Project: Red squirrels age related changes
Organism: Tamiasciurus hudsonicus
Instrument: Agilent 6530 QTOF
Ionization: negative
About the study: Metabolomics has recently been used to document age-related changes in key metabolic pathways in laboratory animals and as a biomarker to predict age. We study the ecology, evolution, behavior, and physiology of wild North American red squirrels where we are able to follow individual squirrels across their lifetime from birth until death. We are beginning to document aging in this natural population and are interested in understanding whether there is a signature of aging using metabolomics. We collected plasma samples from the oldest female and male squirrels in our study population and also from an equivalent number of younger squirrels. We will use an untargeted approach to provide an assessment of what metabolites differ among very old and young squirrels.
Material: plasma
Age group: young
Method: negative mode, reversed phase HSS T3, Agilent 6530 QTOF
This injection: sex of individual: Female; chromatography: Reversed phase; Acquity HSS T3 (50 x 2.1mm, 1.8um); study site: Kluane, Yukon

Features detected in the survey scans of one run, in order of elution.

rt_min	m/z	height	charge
25.00	119.908	2.3e3	-
25.00	936.550	1.7e3	1
25.00	102.947	1.5e3	-
25.00	793.556	1.2e3	-
25.00	132.941	1.2e3	-
25.00	136.894	1.1e3	-
25.01	858.533	2.1e3	1
25.01	818.567	2.0e3	1
25.01	134.891	1.6e3	-
25.01	165.895	1.1e3	-
25.01	789.612	5.8e3	-
25.01	882.591	1.9e3	-
25.01	339.199	1.9e3	1
25.02	842.591	5.4e3	1
25.02	966.564	1.7e3	1
25.02	888.550	1.4e3	1
25.02	117.928	1.2e3	-
25.02	779.587	1.1e3	-
25.03	808.557	1.2e3	-
25.03	883.565	1.1e3	-
25.04	147.927	1.8e3	-
25.04	599.494	1.4e3	1
25.04	990.563	1.1e3	1
25.04	984.549	1.1e3	-
25.05	833.553	2.8e3	-
25.05	599.487	1.1e3	-
25.06	754.547	1.7e3	1
25.06	659.491	2.1e3	1
25.06	794.567	1.7e3	1
25.06	780.557	1.5e3	-
25.06	903.590	1.2e3	1
25.07	941.539	1.2e3	-
25.07	903.602	1.1e3	1
25.09	834.531	3.0e3	1
25.11	672.579	2.8e3	1
25.11	914.474	1.6e3	-
25.12	756.558	1.4e3	1
25.17	890.476	1.2e3	-
25.18	824.559	1.3e3	-
25.19	916.539	2.9e3	-
25.19	834.564	1.6e3	-
25.19	800.617	1.4e3	1
25.20	780.554	2.2e3	1
25.21	810.526	3.3e3	1
25.21	917.542	2.1e3	-
25.23	159.946	1.7e3	-
25.23	85.947	1.4e3	-
25.24	883.605	2.0e3	-
25.24	922.584	1.8e3	1
25.24	870.583	1.7e3	1
25.24	826.593	1.3e3	1
25.24	740.545	1.2e3	-
25.25	792.552	4.5e3	1
25.25	888.555	2.7e3	-
25.25	764.572	2.2e3	1
25.25	948.596	2.1e3	1
25.26	966.564	3.3e3	1
25.26	756.550	1.1e3	-
25.27	148.929	1.2e3	-
25.28	960.550	1.5e3	-
25.29	700.528	3.3e3	1
25.29	808.563	2.6e3	1
25.29	889.556	1.5e3	-
25.29	730.541	1.1e3	-
25.30	886.577	3.5e3	1
25.30	802.591	3.0e3	1
25.30	848.583	1.9e3	-
25.30	769.552	1.5e3	-
25.30	877.551	1.2e3	1
25.30	862.634	1.2e3	-
25.31	858.615	6.6e3	-
25.31	714.545	4.0e3	1
25.31	926.602	1.5e3	-
25.31	180.972	1.4e3	-
25.32	132.939	1.8e3	-
25.33	203.972	2.0e3	-
25.33	882.590	1.8e3	-
25.34	362.947	3.5e3	1
25.34	231.931	3.0e3	-
25.34	348.951	1.9e3	-
25.34	207.924	1.5e3	-
25.35	814.597	6.7e3	1
25.35	804.577	1.9e3	1
25.35	834.531	1.4e3	-
25.36	146.926	2.1e3	-
25.36	840.610	2.0e3	1
25.36	164.918	1.3e3	-
25.36	794.535	5.8e3	1
25.36	883.557	1.6e3	1
25.36	155.865	1.5e3	-
25.36	784.507	1.4e3	1
25.37	868.607	3.2e3	1
25.37	153.868	2.4e3	-
25.38	842.539	3.5e3	1
25.38	164.925	1.8e3	-
25.38	381.374	1.6e3	-
25.38	198.930	1.1e3	-
25.39	242.943	1.3e3	-
25.41	992.582	3.2e3	1
25.41	780.567	1.8e3	1
25.41	192.929	1.7e3	-
25.41	859.603	4.7e3	-
25.41	871.615	3.4e3	1
25.41	715.576	3.3e3	1
25.41	171.944	1.4e3	-
25.41	777.558	1.4e3	-
25.41	861.576	1.3e3	-
25.42	102.945	1.6e3	-
25.42	915.572	1.4e3	-
25.42	796.589	1.2e3	1
25.43	957.741	2.3e3	1
25.43	159.949	1.7e3	-
25.43	947.712	1.4e3	-
25.43	103.937	1.1e3	-
25.44	793.596	3.6e3	-
25.44	509.289	1.6e3	-
25.44	834.548	1.4e3	-
25.45	702.546	4.0e3	1
25.45	147.927	1.9e3	-
25.45	159.946	1.7e3	-
25.46	942.556	3.2e3	1
25.46	636.558	3.0e3	1
25.46	914.568	2.9e3	-
25.46	661.505	1.6e3	1
25.46	916.566	1.6e3	1
25.46	870.584	1.4e3	-
25.46	948.595	1.2e3	1
25.46	838.596	5.0e3	1
25.46	986.563	1.6e3	-
25.46	626.531	1.4e3	1
25.46	860.572	1.3e3	-
25.47	982.553	1.1e3	-
25.49	651.476	2.3e3	1
25.50	850.475	2.5e3	1
25.50	834.530	1.3e3	-
25.51	833.515	2.0e3	-
25.51	923.504	1.3e3	-
25.52	868.608	6.1e3	1
25.52	612.557	2.9e3	1
25.52	602.528	2.7e3	1
25.52	886.524	1.6e3	1
25.53	936.594	1.3e3	-
25.54	864.605	2.7e3	1
25.54	874.577	2.5e3	1
25.54	797.572	1.1e3	-
25.56	804.599	1.1e3	-
25.56	814.598	3.1e3	1
25.56	847.600	2.2e3	-
25.56	932.593	1.3e3	1
25.56	876.500	1.3e3	-
25.57	796.557	2.3e3	-
25.58	153.869	3.2e3	-
25.58	826.474	2.6e3	1
25.58	899.520	1.1e3	-
25.59	784.505	2.6e3	1
25.59	155.866	2.2e3	-
25.59	883.586	1.2e3	-
25.59	852.494	1.2e3	1
25.59	884.588	1.2e3	-
25.59	880.484	1.1e3	1
25.60	912.592	4.9e3	1
25.60	834.576	4.0e3	1
25.60	862.524	2.9e3	1
25.60	980.577	1.7e3	1
25.60	930.537	1.7e3	1
25.61	902.564	1.8e3	1
25.62	102.945	1.7e3	-
25.62	226.978	1.5e3	-
25.63	207.836	1.4e3	-
25.63	415.226	1.2e3	-
25.63	970.550	1.1e3	1
25.64	173.957	5.0e3	-
25.64	207.923	1.6e3	-
25.64	205.840	1.5e3	-
25.65	710.504	1.3e3	1
25.65	927.556	1.2e3	1
25.66	908.599	5.8e3	1
25.66	614.528	4.4e3	1
25.66	976.584	2.1e3	1
25.66	778.575	1.3e3	1
25.66	888.540	1.8e3	1
25.66	487.306	1.3e3	-
25.66	970.572	1.3e3	-
25.67	624.557	4.3e3	1
25.68	810.520	1.6e3	1
25.69	892.564	1.3e3	-
25.70	852.485	2.3e3	1
25.70	829.641	1.8e3	-
25.71	890.566	2.6e3	-
25.71	171.942	1.3e3	-
25.71	918.552	4.2e3	1
25.72	962.563	1.4e3	1
25.72	903.580	1.2e3	-
25.73	147.927	1.6e3	-
25.73	103.937	1.2e3	-
25.73	134.864	1.2e3	-
25.75	884.599	2.9e3	1
25.75	808.583	1.3e3	1
25.75	714.539	1.1e3	1
25.76	794.567	1.6e3	1
